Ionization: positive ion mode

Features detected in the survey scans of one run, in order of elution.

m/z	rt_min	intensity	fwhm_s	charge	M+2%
182.962	6.67	3.4e1	80	-	-
408.985	6.68	3.7e1	12	-	-
600.140	6.68	2.5e1	8	-	-
667.253	6.68	2.1e1	7	-	-
158.004	6.68	2.0e1	9	-	-
110.977	6.68	1.6e1	15	-	-
597.118	6.68	1.2e1	7	-	-
620.261	6.70	2.6e1	7	-	-
678.246	6.70	1.4e1	8	-	-
315.128	6.70	9.6e0	9	-	-
223.983	6.70	9.1e0	7	-	-
122.059	6.72	1.4e1	8	-	-
100.407	6.72	1.2e1	9	-	-
322.989	6.72	1.0e1	8	-	-
266.893	6.72	8.1e0	9	-	-
631.263	6.73	2.8e1	12	-	-
298.852	6.73	1.6e1	8	-	-
118.963	6.73	1.4e1	27	-	-
189.928	6.75	1.7e1	14	-	-
590.252	6.75	6.1e0	5	-	-
648.259	6.77	2.7e1	14	-	-
181.927	6.77	1.6e1	11	-	-
124.958	6.77	1.6e1	22	-	-
317.044	6.77	1.4e1	9	-	-
306.880	6.77	1.3e1	7	-	-
144.966	6.77	1.0e1	6	-	-
161.970	6.77	8.9e0	15	-	-
108.518	6.78	7.1e0	7	-	-
119.959	6.80	2.0e1	28	-	-
102.509	6.80	1.5e1	8	-	-
156.995	6.80	1.0e1	10	-	-
245.882	6.82	1.4e1	23	-	-
155.004	6.82	1.3e1	13	-	-
121.957	6.82	8.3e0	5	-	-
128.951	6.84	2.8e1	19	-	-
723.273	6.84	2.5e1	5	-	-
267.896	6.84	1.6e1	21	-	-
349.126	6.84	1.6e1	6	-	-
133.929	6.84	6.4e0	9	-	-
682.272	6.85	1.6e1	9	-	-
500.166	6.85	1.3e1	9	-	-
211.428	6.85	1.0e1	14	-	-
135.969	6.87	3.3e1	33	-	-
215.102	6.87	2.4e1	8	-	-
124.961	6.87	1.8e1	6	-	-
149.932	6.87	1.6e1	6	-	-
189.931	6.87	1.3e1	5	-	-
156.963	6.87	9.6e0	8	-	-
108.962	6.89	3.2e1	59	-	-
114.969	6.89	2.4e1	14	-	-
589.255	6.90	2.6e1	7	-	-
618.251	6.90	2.6e1	8	-	-
917.369	6.90	1.8e1	7	-	-
146.060	6.90	1.2e1	10	-	-
285.117	6.92	2.5e1	7	-	-
641.250	6.92	2.1e1	7	1	-
500.189	6.92	1.6e1	7	-	-
223.063	6.92	8.1e0	6	-	-
155.966	6.92	8.1e0	5	-	-
624.240	6.94	2.6e1	7	-	-
641.737	6.94	2.4e1	5	-	-
936.374	6.94	1.8e1	8	-	-
587.227	6.94	1.0e1	10	-	-
112.515	6.94	7.1e0	18	-	-
148.070	6.94	7.1e0	6	-	-
302.125	6.95	2.6e1	7	-	-
185.923	6.95	2.2e1	17	-	-
680.271	6.95	1.3e1	7	-	-
664.279	6.95	1.2e1	10	-	-
796.389	6.95	1.0e1	7	-	-
663.238	6.97	2.6e1	4	-	-
185.984	6.97	2.1e1	20	-	-
284.109	6.97	1.7e1	9	-	-
116.969	6.97	1.6e1	10	-	-
111.520	6.97	1.1e1	11	-	-
223.995	6.97	1.0e1	8	-	-
579.163	6.97	1.0e1	4	-	-
691.255	6.99	2.3e1	8	-	-
159.963	6.99	1.9e1	10	-	-
241.884	6.99	1.5e1	8	-	-
243.884	7.01	2.1e1	13	-	-
297.081	7.01	2.0e1	16	-	-
657.307	7.01	1.1e1	9	-	-
108.516	7.02	1.5e1	35	-	-
133.932	7.02	1.2e1	9	-	-
102.094	7.02	9.1e0	13	-	-
693.265	7.04	2.8e1	8	-	-
161.967	7.04	1.0e1	13	-	-
103.968	7.04	8.3e0	13	-	-
182.963	7.06	2.8e1	26	-	-
135.972	7.06	2.4e1	15	-	-
158.000	7.06	2.4e1	31	-	-
302.860	7.06	1.7e1	12	-	-
211.432	7.06	1.3e1	10	-	-
301.846	7.06	1.2e1	10	-	-
153.957	7.07	1.4e1	9	-	-
149.988	7.07	8.1e0	8	-	-
174.959	7.09	1.1e1	12	-	-
407.753	7.09	5.1e0	7	-	-
304.852	7.11	1.8e1	16	-	-
146.064	7.11	5.1e0	10	-	-
142.991	7.12	3.2e1	17	-	-
114.969	7.12	3.2e1	11	-	-
147.936	7.12	2.3e1	4	-	-
181.925	7.12	2.2e1	37	-	-
281.047	7.12	1.5e1	24	-	-
260.879	7.12	1.4e1	22	-	-
100.145	7.12	8.7e0	6	-	-
109.968	7.14	2.1e1	49	-	-
153.125	7.14	1.2e1	11	-	-
665.240	7.14	8.8e0	9	-	-
102.088	7.14	6.1e0	7	-	-
620.258	7.16	3.7e1	9	-	-
185.921	7.16	2.4e1	21	-	-
541.067	7.16	8.1e0	9	-	-
187.925	7.18	3.8e1	47	-	-
173.095	7.18	1.8e1	6	-	-
124.959	7.18	1.7e1	26	-	-
335.057	7.18	1.1e1	9	-	-
755.280	7.18	8.1e0	9	-	-
100.201	7.18	7.1e0	7	-	-
202.419	7.18	7.1e0	16	-	-
215.105	7.19	3.6e1	11	-	-
178.989	7.19	2.7e1	9	-	-
112.956	7.19	2.7e1	21	-	-
100.957	7.19	2.4e1	15	-	-
127.038	7.19	8.1e0	11	-	-
108.901	7.19	8.1e0	6	-	-
408.990	7.19	7.0e0	8	-	-
112.015	7.21	3.4e1	4	-	-
882.373	7.21	2.1e1	13	-	-
126.970	7.21	2.0e1	24	-	-
187.113	7.21	1.9e1	8	-	-
631.231	7.21	1.4e1	6	-	-
679.279	7.21	1.0e1	10	-	-
392.055	7.21	9.1e0	8	-	-
257.852	7.21	8.1e0	11	-	-
622.255	7.21	6.1e0	8	-	-
354.929	7.21	5.1e0	8	-	-
163.037	7.23	2.4e1	7	-	-
205.120	7.23	1.5e1	8	-	-
113.014	7.23	6.1e0	5	-	-
100.086	7.24	1.1e1	6	-	-
155.008	7.24	8.9e0	8	-	-
278.889	7.24	5.1e0	9	-	-
128.954	7.26	2.2e1	4	-	-
110.973	7.26	2.0e1	8	-	-
119.959	7.28	2.2e1	34	-	-
391.279	7.28	1.5e1	9	-	-
106.908	7.28	9.2e0	28	-	-
100.212	7.29	1.2e1	10	-	-
124.957	7.31	1.4e1	9	-	-
211.427	7.31	1.2e1	9	-	-
128.952	7.33	3.1e1	19	-	-
243.883	7.33	2.6e1	18	-	-
147.941	7.33	2.5e1	9	-	-
297.085	7.33	2.0e1	10	-	-
128.033	7.33	1.1e1	21	-	-
110.954	7.33	8.1e0	5	-	-
153.958	7.35	2.1e1	18	-	-
663.271	7.35	9.1e0	9	-	-
100.358	7.35	8.1e0	12	-	-
171.149	7.36	1.2e1	15	-	-
155.969	7.36	1.0e1	21	-	-
142.988	7.38	2.3e1	8	-	-
437.114	7.38	1.9e1	5	-	-
155.006	7.38	1.4e1	8	-	-
258.875	7.40	1.3e1	6	-	-
261.865	7.40	1.2e1	12	-	-
223.986	7.40	1.1e1	12	-	-
126.965	7.41	2.4e1	11	-	-
158.004	7.41	1.6e1	26	-	-
100.265	7.41	6.1e0	6	-	-
147.934	7.43	2.3e1	12	-	-
215.104	7.43	1.9e1	8	-	-
262.967	7.43	1.3e1	9	-	-
127.040	7.43	1.3e1	8	-	-
144.965	7.43	1.1e1	13	-	-
133.931	7.43	8.1e0	17	-	-
440.763	7.43	6.1e0	6	-	-
647.277	7.45	2.1e1	11	-	-
159.967	7.45	1.6e1	15	-	-
231.050	7.45	1.3e1	11	-	-
112.520	7.45	9.1e0	8	-	-
130.966	7.46	3.3e1	67	-	-
435.110	7.46	2.4e1	9	-	-
322.983	7.48	2.9e1	6	-	-
647.260	7.48	2.7e1	12	-	-
423.063	7.48	2.1e1	5	-	-
185.986	7.48	2.0e1	24	-	-
103.960	7.48	1.1e1	15	-	-
112.956	7.50	3.2e1	48	-	-
301.850	7.50	1.6e1	19	-	-
142.991	7.53	3.4e1	5	-	-
102.508	7.53	1.8e1	15	-	-
663.251	7.53	1.7e1	14	-	-
118.959	7.53	1.3e1	23	-	-
202.425	7.53	8.1e0	11	-	-
101.096	7.53	8.1e0	13	-	-
179.998	7.53	4.1e0	5	-	-
